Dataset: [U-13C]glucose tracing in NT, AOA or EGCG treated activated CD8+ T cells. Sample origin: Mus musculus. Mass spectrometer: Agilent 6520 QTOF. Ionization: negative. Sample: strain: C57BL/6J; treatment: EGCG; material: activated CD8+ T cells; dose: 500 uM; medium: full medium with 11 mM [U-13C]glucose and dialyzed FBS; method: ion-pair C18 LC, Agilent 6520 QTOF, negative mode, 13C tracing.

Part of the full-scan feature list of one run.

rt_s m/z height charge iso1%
85 415.008 1.5e3 - -
85 349.000 1.4e3 - -
85 283.007 1.4e3 - -
85 447.008 1.4e3 - -
85 441.003 1.3e3 - -
85 501.011 1.3e3 - -
85 519.014 1.3e3 - -
85 485.006 1.2e3 1 21
85 271.007 1.1e3 - -
85 531.012 1.1e3 - -
85 341.003 2.3e3 - -
85 308.998 2.2e3 - -
85 405.010 1.9e3 - -
85 330.994 1.9e3 - -
85 423.003 1.8e3 - -
85 280.998 1.6e3 - -
85 401.008 1.6e3 - -
85 419.011 1.5e3 - -
85 437.010 1.5e3 - -
85 377.002 1.5e3 - -
85 417.005 1.5e3 - -
85 473.006 1.4e3 - -
85 106.004 1.4e3 - -
85 439.007 1.3e3 - -
85 457.005 1.3e3 - -
85 445.005 1.3e3 - -
85 234.991 1.2e3 - -
85 471.009 1.2e3 - -
85 461.010 1.1e3 - -
85 292.999 1.1e3 - -
85 361.000 2.4e3 - -
85 150.997 2.1e3 - -
85 391.002 1.9e3 - -
85 363.001 1.7e3 - -
85 305.011 1.6e3 - -
85 485.012 1.3e3 - -
86 283.264 3.6e3 - -
87 255.234 3.5e3 1 18
88 297.243 2.3e3 - -
89 261.136 1.9e3 - -
89 269.214 1.4e3 - -
89 327.005 1.9e3 - -
89 431.003 1.8e3 - -
89 445.012 1.4e3 - -
90 280.995 1.8e3 - -
90 467.009 1.4e3 - -
90 485.008 1.4e3 - -
90 231.001 1.2e3 - -
90 379.002 1.7e3 - -
90 407.257 1.6e3 1 34
90 328.998 1.4e3 - -
90 515.021 1.2e3 - -
90 223.014 1.2e3 - -
90 301.001 2.3e3 - -
90 369.002 2.1e3 - -
90 273.009 2.0e3 - -
90 313.001 1.9e3 - -
90 417.001 1.7e3 - -
90 427.009 1.7e3 - -
90 365.010 1.6e3 - -
90 415.014 1.5e3 - -
90 311.000 1.4e3 - -
90 519.012 1.3e3 - -
90 475.005 1.3e3 - -
90 443.008 1.3e3 - -
90 383.006 2.0e3 - -
90 377.003 2.0e3 - -
90 367.007 1.7e3 - -
90 501.013 1.5e3 - -
90 114.991 1.5e3 - -
90 481.007 1.5e3 - -
91 393.001 2.5e3 - -
91 439.007 1.9e3 - -
91 303.001 1.7e3 - -
91 413.008 1.6e3 - -
91 284.998 1.6e3 - -
91 457.006 1.6e3 1 27
91 299.007 1.4e3 - -
91 293.001 1.3e3 - -
91 194.995 1.8e3 - -
91 234.993 1.7e3 - -
91 236.992 1.5e3 - -
91 499.011 1.4e3 - -
91 361.001 2.4e3 - -
91 469.013 1.9e3 - -
91 287.003 1.7e3 - -
91 262.999 1.6e3 - -
91 197.807 3.1e3 - -
91 264.995 3.0e3 - -
91 138.019 2.1e3 - -
91 483.009 1.5e3 - -
91 160.841 1.3e3 - -
91 477.008 1.3e3 - -
91 162.838 1.2e3 - -
92 247.000 2.2e3 - -
92 371.005 1.8e3 - -
92 223.010 1.6e3 - -
92 403.007 1.7e3 - -
92 260.996 1.5e3 - -
92 310.997 1.4e3 - -
92 479.012 1.3e3 - -
92 195.810 2.6e3 - -
92 218.992 2.6e3 - -
92 326.999 2.2e3 - -
92 176.999 2.1e3 - -
92 280.998 2.1e3 - -
92 242.997 1.3e3 - -
92 385.003 2.3e3 - -
92 238.993 2.1e3 - -
92 367.002 1.6e3 - -
92 150.998 1.5e3 - -
92 266.998 1.5e3 - -
92 162.998 1.2e3 - -
92 213.003 1.1e3 - -
93 337.006 2.4e3 - -
93 210.998 1.3e3 - -
93 525.009 1.1e3 - -
93 346.871 3.2e3 - -
93 348.868 2.2e3 - -
93 346.998 1.9e3 - -
93 132.867 3.2e3 - -
93 134.865 3.2e3 - -
93 397.004 1.8e3 1 25
93 337.012 2.5e3 - -
93 435.008 2.0e3 - -
93 421.009 2.0e3 1 23
93 236.996 1.9e3 - -
93 292.997 1.8e3 - -
93 397.010 1.6e3 1 28
93 463.009 1.4e3 - -
93 533.013 1.4e3 - -
93 149.018 1.3e3 - -
94 375.003 2.6e3 - -
94 262.997 2.3e3 - -
94 363.004 2.2e3 - -
94 251.002 2.1e3 - -
94 399.007 2.1e3 - -
94 413.005 1.9e3 - -
94 415.011 1.8e3 - -
94 433.011 1.7e3 - -
94 371.001 1.7e3 - -
94 349.002 1.7e3 - -
94 489.007 1.6e3 - -
94 471.008 1.5e3 - -
94 475.008 1.5e3 - -
94 493.010 1.3e3 - -
94 513.014 1.2e3 - -
94 529.015 1.2e3 - -
94 521.008 1.1e3 - -
94 289.005 2.5e3 - -
94 351.003 2.5e3 1 15
94 383.010 2.1e3 - -
94 333.003 2.0e3 - -
94 295.000 2.0e3 - -
94 278.991 2.0e3 - -
94 117.019 1.9e3 - -
94 425.003 1.6e3 - -
94 411.005 1.6e3 - -
94 509.013 1.4e3 - -
94 537.009 1.4e3 - -
94 461.016 1.3e3 - -
94 531.012 1.3e3 - -
94 527.013 1.2e3 - -
94 551.016 1.2e3 - -
94 339.004 3.1e3 - -
94 401.007 2.4e3 - -
94 367.005 2.2e3 - -
94 419.012 2.1e3 - -
94 345.004 2.1e3 - -
94 441.004 2.0e3 - -
94 407.004 2.0e3 - -
94 317.002 2.0e3 - -
94 389.002 1.9e3 - -
94 449.009 1.8e3 - -
94 385.007 1.8e3 - -
94 347.004 1.8e3 - -
94 283.006 1.8e3 - -
94 313.000 1.8e3 - -
94 457.007 1.7e3 - -
94 467.009 1.6e3 - -
94 285.002 1.6e3 - -
94 477.017 1.4e3 - -
94 519.015 1.4e3 - -
94 491.007 1.4e3 - -
94 459.008 1.3e3 - -
94 511.018 1.3e3 - -
94 503.010 1.2e3 - -
94 461.011 1.2e3 - -
94 244.997 2.5e3 - -
94 319.002 2.4e3 - -
94 360.999 2.3e3 - -
94 395.003 2.2e3 - -
94 417.010 2.1e3 - -
94 328.998 1.9e3 - -
94 393.002 1.9e3 - -
94 224.996 1.7e3 - -
94 255.015 1.7e3 - -
94 483.013 1.6e3 - -
94 310.998 1.5e3 - -
94 447.017 1.5e3 - -
